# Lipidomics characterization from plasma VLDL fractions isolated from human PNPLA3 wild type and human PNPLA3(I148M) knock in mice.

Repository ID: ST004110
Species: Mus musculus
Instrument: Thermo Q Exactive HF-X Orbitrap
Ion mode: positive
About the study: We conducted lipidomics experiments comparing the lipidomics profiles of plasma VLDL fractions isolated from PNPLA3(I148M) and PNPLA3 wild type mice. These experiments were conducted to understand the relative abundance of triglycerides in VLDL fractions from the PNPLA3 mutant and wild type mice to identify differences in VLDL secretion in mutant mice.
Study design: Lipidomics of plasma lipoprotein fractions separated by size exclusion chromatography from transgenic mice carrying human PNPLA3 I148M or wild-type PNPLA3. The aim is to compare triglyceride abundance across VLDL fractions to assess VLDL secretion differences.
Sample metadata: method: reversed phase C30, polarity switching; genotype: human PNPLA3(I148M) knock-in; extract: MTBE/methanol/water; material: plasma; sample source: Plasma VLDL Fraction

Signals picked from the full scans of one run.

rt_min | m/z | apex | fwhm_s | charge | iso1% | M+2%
2.27 | 457.4365 | 1.2e7 | 13 | 1 | 31 | 5
2.27 | 332.3310 | 7.1e5 | 13 | 1 | 29 | -
2.33 | 425.2145 | 7.9e5 | 11 | 1 | 21 | -
2.33 | 403.2327 | 7.2e5 | 11 | 1 | 22 | -
2.39 | 387.3945 | 1.1e6 | 10 | 1 | 28 | -
2.55 | 413.4102 | 1.1e6 | 30 | 1 | 26 | -
2.55 | 326.3780 | 1.1e6 | 13 | 1 | 22 | -
2.72 | 293.2474 | 5.1e5 | 10 | 1 | 24 | -
2.78 | 330.3365 | 1.1e6 | 8 | 1 | 23 | -
2.78 | 226.0121 | 5.5e5 | 4 | - | - | -
2.79 | 701.6195 | 1.9e6 | 4 | 1 | 49 | -
2.79 | 352.3210 | 8.9e5 | 4 | 1 | 23 | -
2.79 | 369.3512 | 7.6e5 | 5 | - | - | -
2.79 | 443.3347 | 6.8e5 | 4 | - | - | -
2.79 | 282.2791 | 5.9e5 | 4 | 1 | 14 | -
2.79 | 336.3258 | 5.1e5 | 4 | - | - | -
2.79 | 487.3610 | 4.9e5 | 4 | - | - | -
2.93 | 242.0348 | 8.8e5 | 4 | - | - | -
2.93 | 261.0658 | 5.6e5 | 4 | - | - | -
2.99 | 356.3521 | 9.5e5 | 8 | 1 | 24 | -
3.06 | 459.4521 | 9.7e6 | 10 | 1 | 30 | 5
3.15 | 415.4259 | 6.5e5 | 10 | 1 | 27 | -
3.34 | 526.4319 | 2.4e6 | 14 | - | - | -
3.34 | 482.4054 | 2.1e6 | 31 | 1 | 29 | 6
3.34 | 512.4162 | 1.3e6 | 18 | 1 | 27 | -
3.34 | 468.3898 | 1.1e6 | 17 | 1 | 30 | -
3.34 | 600.4687 | 1.1e6 | 12 | 1 | 32 | -
3.34 | 556.4423 | 1.0e6 | 67 | 1 | 35 | -
3.34 | 242.0348 | 8.2e5 | 4 | - | - | -
3.34 | 644.4949 | 7.4e5 | 30 | 1 | 33 | -
3.34 | 571.4616 | 6.7e5 | 22 | - | - | -
3.34 | 230.2479 | 6.3e5 | 4 | - | - | -
3.34 | 261.1308 | 6.0e5 | 4 | - | - | -
3.34 | 261.0658 | 5.6e5 | 4 | - | - | -
3.34 | 688.5212 | 5.4e5 | 123 | - | - | -
3.34 | 443.3346 | 5.4e5 | 4 | - | - | -
3.34 | 371.2769 | 5.2e5 | 4 | - | - | -
3.34 | 469.3139 | 4.9e5 | 9 | 1 | 19 | -
3.36 | 464.3585 | 2.0e6 | 10 | 1 | 27 | 4
3.37 | 529.3998 | 1.9e7 | 10 | 1 | 29 | 6
3.37 | 528.3935 | 1.2e6 | 11 | - | - | -
3.50 | 588.4475 | 5.7e5 | 8 | 1 | 32 | -
3.53 | 487.3525 | 1.1e6 | 10 | 1 | 24 | -
3.54 | 544.4212 | 9.3e5 | 9 | 1 | 35 | 8
3.55 | 415.4258 | 6.5e5 | 12 | 1 | 27 | -
3.60 | 500.3948 | 1.4e6 | 9 | 1 | 32 | 6
3.65 | 456.3684 | 1.7e6 | 9 | 1 | 29 | 4
3.68 | 654.3324 | 6.7e5 | 13 | 1 | 39 | 10
3.69 | 412.3421 | 1.2e6 | 8 | 1 | 26 | 4
3.84 | 242.0348 | 7.0e5 | 4 | - | - | -
3.84 | 226.0121 | 6.7e5 | 4 | - | - | -
3.84 | 261.1306 | 5.1e5 | 4 | - | - | -
3.87 | 636.4240 | 1.4e6 | 20 | 1 | 39 | -
4.14 | 358.3679 | 1.0e6 | 7 | 1 | 25 | -
4.29 | 312.3623 | 5.8e5 | 10 | 1 | 23 | -
4.30 | 284.2947 | 1.1e6 | 178 | 1 | 20 | -
4.88 | 354.3002 | 7.4e5 | 11 | 1 | 24 | -
5.23 | 261.1307 | 6.1e5 | 4 | - | - | -
5.23 | 226.0121 | 5.0e5 | 4 | - | - | -
5.23 | 305.1571 | 4.9e5 | 5 | - | - | -
5.34 | 382.4407 | 1.7e6 | 83 | 1 | 30 | 5
5.54 | 261.1308 | 6.2e5 | 4 | - | - | -
5.54 | 305.1571 | 5.6e5 | 4 | - | - | -
5.54 | 242.0349 | 5.5e5 | 4 | - | - | -
5.54 | 344.2280 | 5.2e5 | 4 | - | - | -
5.54 | 226.0122 | 5.0e5 | 4 | - | - | -
5.54 | 300.2017 | 4.9e5 | 4 | - | - | -
6.46 | 284.2948 | 3.4e6 | 8 | 1 | 17 | 2
6.67 | 452.3947 | 6.3e5 | 251 | - | - | -
6.71 | 628.4999 | 5.8e5 | 199 | - | - | -
6.80 | 540.4474 | 8.3e5 | 198 | - | - | -
6.80 | 496.4210 | 7.3e5 | 203 | - | - | -
6.83 | 391.2842 | 3.6e6 | 9 | 1 | 27 | -
6.83 | 413.2662 | 2.6e6 | 8 | 1 | 26 | 4
6.83 | 454.2927 | 6.6e5 | 8 | 1 | 27 | -
6.85 | 584.4737 | 7.2e5 | 205 | - | - | -
6.85 | 702.5370 | 5.9e5 | 233 | 1 | 45 | -
6.94 | 614.4843 | 1.1e6 | 227 | - | - | -
6.95 | 393.2977 | 1.1e6 | 6 | 1 | 22 | -
6.95 | 371.3154 | 5.9e5 | 6 | 1 | 29 | -
7.24 | 789.6834 | 1.0e6 | 106 | - | - | -
7.30 | 721.5858 | 7.1e5 | 109 | 1 | 52 | -
7.30 | 700.6075 | 5.1e5 | 45 | - | - | -
7.36 | 701.6197 | 1.7e7 | 46 | - | - | -
7.36 | 718.6468 | 8.8e5 | 45 | - | - | -
7.40 | 702.6230 | 8.1e6 | 46 | 1 | 72 | 27
7.40 | 723.6015 | 7.4e6 | 110 | 1 | 52 | -
7.40 | 681.6510 | 6.8e6 | 44 | - | - | -
7.40 | 683.6574 | 8.7e5 | 44 | 1 | 18 | -
7.40 | 745.6574 | 6.2e5 | 46 | - | - | -
7.46 | 682.6543 | 3.1e6 | 44 | - | - | -
7.49 | 338.3415 | 1.7e6 | 133 | - | - | -
7.56 | 699.6042 | 9.3e5 | 108 | - | - | -
7.58 | 790.6866 | 5.9e5 | 107 | - | - | -
7.61 | 725.6081 | 9.2e5 | 109 | - | - | -
7.68 | 312.3259 | 1.4e6 | 7 | 1 | 25 | -
7.72 | 705.6389 | 4.9e5 | 57 | - | - | -
7.99 | 261.0658 | 5.8e5 | 4 | - | - | -
8.28 | 312.3259 | 7.9e5 | 6 | 1 | 24 | -
8.42 | 729.6511 | 5.8e5 | 27 | 1 | 56 | 27
8.59 | 360.3235 | 5.3e5 | 88 | - | - | -
9.70 | 466.5349 | 5.4e5 | 6 | 1 | 36 | -
10.05 | 394.3513 | 1.2e6 | 352 | 1 | 34 | -
10.26 | 657.5934 | 2.5e6 | 39 | 1 | 44 | -
10.26 | 679.5754 | 1.6e6 | 35 | 1 | 47 | 13
10.33 | 659.6040 | 5.9e5 | 37 | 1 | 36 | -
10.42 | 637.6247 | 6.8e5 | 33 | - | - | -
10.53 | 801.5988 | 1.7e6 | 10 | 1 | 50 | 12
10.70 | 393.3394 | 6.1e5 | 6 | - | - | -
10.78 | 683.6091 | 6.4e5 | 49 | - | - | -
10.86 | 493.4731 | 5.7e5 | 254 | - | - | -
10.98 | 801.5986 | 2.0e6 | 11 | 1 | 43 | 11
11.32 | 494.5661 | 2.1e6 | 9 | 1 | 37 | 7
12.06 | 703.6553 | 1.8e6 | 22 | 1 | 21 | -
12.23 | 744.6736 | 5.3e5 | 14 | - | - | -
12.25 | 685.6247 | 2.7e7 | 26 | 1 | 49 | 25
12.25 | 707.6064 | 1.6e7 | 29 | 1 | 48 | 12
12.25 | 702.6516 | 4.3e6 | 26 | - | - | -
12.25 | 773.6884 | 3.4e6 | 28 | 1 | 50 | 18
12.25 | 667.6138 | 1.6e6 | 26 | 1 | 47 | 14
12.25 | 355.2816 | 5.0e5 | 255 | - | - | -
12.26 | 806.5699 | 1.1e7 | 11 | 1 | 52 | 15
12.26 | 665.6559 | 7.5e6 | 22 | 1 | 46 | 12
12.26 | 703.5762 | 1.5e6 | 12 | 1 | 44 | 30
12.26 | 209.1007 | 6.6e5 | 17 | - | - | -
12.29 | 376.3954 | 7.1e6 | 7 | 1 | 30 | 5
12.29 | 267.1063 | 4.9e6 | 13 | 1 | 11 | -
12.29 | 225.0958 | 2.6e6 | 11 | 1 | 10 | -
12.29 | 832.5856 | 1.3e6 | 8 | 1 | 53 | 19
12.29 | 211.1164 | 1.2e6 | 17 | - | - | -
12.31 | 253.0906 | 4.7e6 | 13 | 1 | 10 | 7
12.31 | 269.0646 | 5.1e5 | 8 | - | - | -
12.31 | 240.1147 | 4.9e5 | 10 | - | - | -
12.34 | 760.6294 | 3.3e6 | 6 | 1 | 45 | 13
12.35 | 738.6476 | 7.7e7 | 8 | 1 | 46 | 11
12.35 | 737.6415 | 3.2e6 | 8 | - | - | -
12.35 | 521.5046 | 6.4e5 | 212 | - | - | -
12.37 | 369.3515 | 1.2e6 | 5 | 1 | 31 | -
12.37 | 745.6562 | 9.0e5 | 10 | 1 | 65 | -
12.37 | 745.6965 | 6.6e5 | 28 | 1 | 44 | -
12.38 | 759.5881 | 1.7e7 | 7 | 1 | 43 | 11
12.38 | 570.5475 | 1.2e7 | 7 | 1 | 33 | 10
12.38 | 742.5614 | 3.5e6 | 7 | 1 | 36 | 9
12.38 | 729.6621 | 2.2e6 | 14 | 1 | 45 | 14
12.38 | 789.6830 | 7.9e5 | 15 | 1 | 56 | -
12.38 | 743.6780 | 7.7e5 | 17 | - | - | -
12.38 | 770.6898 | 5.7e5 | 29 | - | - | -
12.38 | 709.6925 | 5.3e5 | 15 | 1 | 31 | -
12.40 | 758.5820 | 1.1e6 | 7 | - | - | -
12.40 | 830.6254 | 8.2e5 | 8 | 1 | 52 | 18
12.40 | 859.7619 | 5.9e5 | 27 | 1 | 51 | 20
12.41 | 723.6029 | 7.0e6 | 16 | 1 | 49 | -
12.41 | 764.5440 | 1.4e6 | 8 | 1 | 46 | 14
12.41 | 569.5411 | 6.7e5 | 6 | - | - | -
12.64 | 782.5700 | 8.8e6 | 11 | 1 | 51 | 14
12.71 | 808.5856 | 1.3e6 | 12 | 1 | 54 | 16
12.86 | 758.5700 | 1.8e7 | 11 | 1 | 48 | 12
12.92 | 748.5221 | 6.2e5 | 23 | - | - | -
12.92 | 707.4914 | 5.8e5 | 30 | - | - | -
12.95 | 680.4808 | 6.3e6 | 22 | 1 | 45 | 12
12.95 | 522.5976 | 6.2e6 | 7 | 1 | 41 | 8
12.95 | 751.5182 | 3.2e6 | 29 | 1 | 50 | -
12.95 | 784.5853 | 1.5e6 | 13 | 1 | 47 | 16
12.95 | 723.5120 | 1.4e6 | 23 | 1 | 46 | 14
12.95 | 801.4951 | 6.4e5 | 21 | 1 | 44 | -
13.02 | 726.4630 | 7.3e5 | 25 | - | - | -
13.03 | 663.4542 | 8.1e6 | 21 | 1 | 46 | 11
13.03 | 685.4361 | 2.8e6 | 22 | 1 | 44 | -
13.18 | 747.5230 | 7.3e5 | 14 | - | - | -
13.19 | 739.5728 | 5.1e5 | 15 | 1 | 34 | -
13.21 | 776.0977 | 6.5e5 | 7 | - | - | -
13.21 | 790.6873 | 6.0e5 | 11 | 1 | 32 | -
13.22 | 753.5325 | 1.5e6 | 12 | 1 | 44 | -
13.24 | 774.5900 | 5.9e5 | 9 | - | - | -
13.25 | 753.6139 | 2.4e8 | 10 | 1 | 45 | 11
13.25 | 752.6079 | 1.5e7 | 10 | - | - | -
13.25 | 775.5952 | 9.0e6 | 9 | 1 | 46 | 12
13.25 | 745.6573 | 1.2e6 | 10 | 1 | 45 | -
13.25 | 789.6830 | 1.1e6 | 11 | - | - | -
13.25 | 764.6023 | 9.6e5 | 7 | 2 | 79 | -
13.25 | 774.6898 | 7.2e5 | 12 | - | - | -
13.25 | 751.5994 | 6.0e5 | 10 | - | - | -
13.28 | 753.5498 | 1.1e6 | 10 | 1 | 35 | -
13.30 | 723.6017 | 8.7e6 | 17 | 1 | 48 | 12
13.30 | 784.5856 | 1.6e6 | 9 | 1 | 41 | 15
13.30 | 729.6605 | 7.7e5 | 12 | - | - | -
13.30 | 679.5757 | 7.6e5 | 21 | - | - | -
13.54 | 711.5669 | 3.2e6 | 7 | 1 | 41 | 9
13.68 | 684.2036 | 1.2e6 | 9 | 1 | 58 | 50
13.85 | 713.6562 | 1.4e6 | 15 | 1 | 54 | -
13.88 | 735.6382 | 1.0e6 | 14 | 1 | 51 | 14
14.01 | 834.6018 | 1.7e6 | 12 | 1 | 57 | 17
14.08 | 734.5702 | 5.5e5 | 11 | 1 | 53 | -
14.17 | 760.5858 | 5.0e6 | 12 | 1 | 51 | 15
14.42 | 810.6013 | 5.1e6 | 11 | 1 | 50 | 15
14.52 | 1071.9395 | 1.7e6 | 9 | 1 | 83 | 28
14.54 | 983.8759 | 2.7e7 | 9 | 1 | 68 | 38
14.54 | 1005.8574 | 1.2e7 | 10 | 1 | 73 | 26
14.54 | 1000.9020 | 2.2e6 | 9 | 1 | 66 | 23
14.54 | 1021.8311 | 6.7e5 | 9 | 1 | 75 | 37
